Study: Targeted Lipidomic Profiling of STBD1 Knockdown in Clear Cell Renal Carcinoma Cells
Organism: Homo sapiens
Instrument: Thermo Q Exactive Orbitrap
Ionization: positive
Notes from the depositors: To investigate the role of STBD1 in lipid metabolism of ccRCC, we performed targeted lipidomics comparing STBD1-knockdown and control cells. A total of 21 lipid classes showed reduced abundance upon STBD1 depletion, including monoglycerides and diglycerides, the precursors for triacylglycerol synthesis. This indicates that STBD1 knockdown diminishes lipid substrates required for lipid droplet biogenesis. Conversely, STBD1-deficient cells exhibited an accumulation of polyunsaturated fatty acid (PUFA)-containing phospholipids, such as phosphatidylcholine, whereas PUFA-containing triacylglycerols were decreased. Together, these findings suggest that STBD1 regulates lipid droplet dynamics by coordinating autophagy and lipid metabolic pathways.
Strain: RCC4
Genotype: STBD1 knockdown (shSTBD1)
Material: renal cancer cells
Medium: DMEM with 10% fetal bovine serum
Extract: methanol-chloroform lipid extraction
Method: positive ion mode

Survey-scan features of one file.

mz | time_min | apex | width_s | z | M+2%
791.809 | 16.34 | 9.0e4 | 14 | - | -
938.816 | 16.37 | 5.7e5 | 12 | 1 | -
1028.864 | 16.37 | 2.8e5 | 8 | 1 | -
942.851 | 16.37 | 2.6e5 | 6 | 1 | -
984.895 | 16.37 | 2.5e5 | 6 | 1 | -
661.074 | 16.37 | 2.5e5 | 12 | 2 | -
970.879 | 16.37 | 2.4e5 | 6 | 1 | -
943.772 | 16.37 | 2.1e5 | 6 | - | -
750.560 | 16.37 | 1.6e5 | 11 | - | -
228.105 | 16.37 | 9.4e4 | 14 | - | -
969.788 | 16.37 | 7.7e4 | 6 | - | -
355.284 | 16.37 | 6.6e4 | 11 | - | -
955.773 | 16.39 | 5.8e5 | 6 | - | -
982.791 | 16.39 | 1.4e5 | 6 | - | -
718.739 | 16.39 | 8.7e4 | 13 | - | -
314.269 | 16.39 | 6.2e4 | 11 | - | -
255.195 | 16.39 | 5.3e4 | 11 | - | -
284.295 | 16.39 | 4.4e4 | 11 | - | -
780.744 | 16.42 | 5.3e5 | 6 | - | -
785.699 | 16.42 | 3.9e5 | 5 | 1 | -
1002.849 | 16.42 | 3.8e5 | 14 | - | -
507.478 | 16.42 | 2.9e5 | 6 | - | -
1007.805 | 16.42 | 1.0e5 | 8 | - | -
990.849 | 16.42 | 6.3e4 | 10 | - | -
483.409 | 16.42 | 5.0e4 | 10 | - | -
328.256 | 16.42 | 4.1e4 | 11 | - | -
815.710 | 16.45 | 7.1e5 | 8 | 1 | 17
563.504 | 16.45 | 5.1e5 | 6 | - | -
697.590 | 16.45 | 4.3e5 | 6 | - | -
537.488 | 16.45 | 2.9e5 | 8 | - | -
806.760 | 16.45 | 2.1e5 | 8 | 1 | -
589.519 | 16.45 | 1.9e5 | 6 | - | -
921.866 | 16.45 | 1.7e5 | 6 | - | -
857.700 | 16.45 | 1.6e5 | 6 | - | -
883.717 | 16.45 | 1.5e5 | 8 | 1 | -
509.494 | 16.45 | 1.4e5 | 6 | - | -
748.528 | 16.45 | 1.4e5 | 8 | - | -
527.297 | 16.45 | 1.4e5 | 6 | - | -
535.509 | 16.45 | 1.2e5 | 10 | 1 | -
591.535 | 16.45 | 1.1e5 | 10 | 1 | -
811.717 | 16.45 | 1.0e5 | 8 | 1 | -
861.732 | 16.45 | 1.0e5 | 6 | - | -
565.520 | 16.45 | 9.1e4 | 11 | - | -
521.040 | 16.45 | 8.7e4 | 13 | - | -
283.263 | 16.45 | 5.2e4 | 8 | - | -
269.247 | 16.45 | 5.0e4 | 13 | - | -
561.525 | 16.45 | 4.6e4 | 6 | - | -
341.232 | 16.45 | 4.0e4 | 11 | - | -
1036.927 | 16.47 | 3.5e5 | 6 | 1 | -
994.878 | 16.47 | 2.9e5 | 14 | 1 | -
1022.911 | 16.47 | 2.2e5 | 8 | - | -
996.895 | 16.47 | 1.9e5 | 11 | - | -
969.868 | 16.47 | 1.2e5 | 13 | - | -
1020.895 | 16.47 | 1.2e5 | 6 | 1 | -
1008.895 | 16.47 | 1.1e5 | 10 | 1 | -
216.923 | 16.47 | 1.0e5 | 14 | - | -
653.551 | 16.47 | 8.5e4 | 6 | - | -
909.732 | 16.47 | 7.3e4 | 6 | - | -
751.563 | 16.47 | 5.8e4 | 11 | - | -
392.287 | 16.47 | 5.6e4 | 11 | - | -
439.382 | 16.47 | 5.0e4 | 8 | - | -
420.885 | 16.47 | 4.9e4 | 8 | - | -
437.194 | 16.47 | 4.2e4 | 10 | - | -
665.461 | 16.47 | 4.0e4 | 10 | - | -
267.232 | 16.47 | 3.4e4 | 10 | - | -
919.773 | 16.50 | 3.4e5 | 7 | 1 | -
1010.910 | 16.50 | 2.4e5 | 11 | 1 | -
973.762 | 16.50 | 2.2e5 | 6 | 1 | -
948.749 | 16.50 | 1.2e5 | 11 | - | -
313.237 | 16.50 | 5.3e4 | 11 | - | -
913.762 | 16.53 | 5.1e5 | 5 | 1 | -
832.775 | 16.53 | 2.7e5 | 14 | 1 | -
935.826 | 16.53 | 2.2e5 | 8 | - | -
986.856 | 16.53 | 1.8e5 | 5 | - | -
888.754 | 16.53 | 1.7e5 | 8 | - | -
837.732 | 16.53 | 1.4e5 | 7 | - | -
939.778 | 16.53 | 1.3e5 | 5 | - | -
982.876 | 16.53 | 1.2e5 | 11 | - | -
454.232 | 16.53 | 8.6e4 | 13 | - | -
1004.864 | 16.56 | 5.2e5 | 11 | 1 | -
528.309 | 16.56 | 4.6e5 | 8 | - | -
383.331 | 16.56 | 3.9e5 | 9 | 1 | -
750.544 | 16.56 | 2.2e5 | 8 | - | -
1030.881 | 16.56 | 2.1e5 | 11 | 1 | -
1479.098 | 16.56 | 8.1e4 | 11 | - | -
281.247 | 16.56 | 8.0e4 | 104 | - | -
897.732 | 16.58 | 8.8e5 | 8 | 1 | -
338.342 | 16.58 | 8.2e5 | 283 | 1 | -
944.865 | 16.58 | 7.5e5 | 9 | 1 | -
972.895 | 16.58 | 7.4e5 | 9 | 1 | -
724.528 | 16.58 | 5.8e5 | 6 | 1 | -
219.197 | 16.58 | 4.6e5 | 6 | - | -
1766.540 | 16.58 | 4.2e5 | 6 | 1 | -
939.716 | 16.58 | 3.2e5 | 6 | - | -
339.289 | 16.58 | 3.0e5 | 8 | - | -
958.880 | 16.58 | 3.0e5 | 13 | 1 | -
631.566 | 16.58 | 2.3e5 | 8 | - | -
975.762 | 16.58 | 1.6e5 | 13 | - | -
556.442 | 16.58 | 1.6e5 | 13 | - | -
986.911 | 16.61 | 8.9e5 | 9 | 1 | 21
